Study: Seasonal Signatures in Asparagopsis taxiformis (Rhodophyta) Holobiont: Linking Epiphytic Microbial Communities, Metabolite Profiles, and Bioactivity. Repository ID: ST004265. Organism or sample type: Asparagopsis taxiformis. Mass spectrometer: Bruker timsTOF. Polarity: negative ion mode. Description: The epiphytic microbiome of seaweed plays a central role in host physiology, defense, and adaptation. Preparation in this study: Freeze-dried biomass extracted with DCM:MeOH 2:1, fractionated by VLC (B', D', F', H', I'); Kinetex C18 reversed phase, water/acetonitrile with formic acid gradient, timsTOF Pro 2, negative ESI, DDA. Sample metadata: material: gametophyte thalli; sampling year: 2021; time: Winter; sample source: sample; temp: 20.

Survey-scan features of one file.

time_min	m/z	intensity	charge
0.48	388.639	2.2e4	-
0.48	250.872	2.1e4	-
0.48	265.805	2.1e4	-
0.48	429.667	2.1e4	-
0.48	427.669	2.0e4	-
0.48	473.617	2.0e4	-
0.48	269.801	1.9e4	-
0.48	242.781	1.8e4	-
0.48	223.853	1.7e4	-
0.48	371.709	1.7e4	-
0.48	369.711	1.6e4	-
0.48	386.642	1.5e4	-
0.48	492.546	1.5e4	-
0.48	344.690	1.5e4	-
0.48	121.944	1.5e4	-
0.48	221.855	1.5e4	-
0.48	346.830	1.4e4	-
0.48	282.736	1.4e4	-
0.48	390.637	1.4e4	-
0.48	225.995	1.4e4	-
0.48	288.729	1.4e4	-
0.48	471.619	1.4e4	-
0.48	325.762	1.3e4	-
0.48	342.692	1.2e4	-
0.48	475.615	1.2e4	-
0.48	410.739	1.2e4	-
0.48	247.898	1.2e4	-
0.48	456.686	1.2e4	-
0.48	428.834	1.2e4	-
0.48	245.900	1.2e4	-
0.48	322.786	1.1e4	-
0.48	231.944	1.1e4	-
0.48	238.786	1.1e4	-
0.48	454.689	1.1e4	-
0.48	218.880	1.0e4	-
0.48	352.781	1.0e4	-
0.48	383.719	9.7e3	-
0.48	431.665	9.3e3	-
0.48	385.717	9.2e3	-
0.48	307.998	8.9e3	-
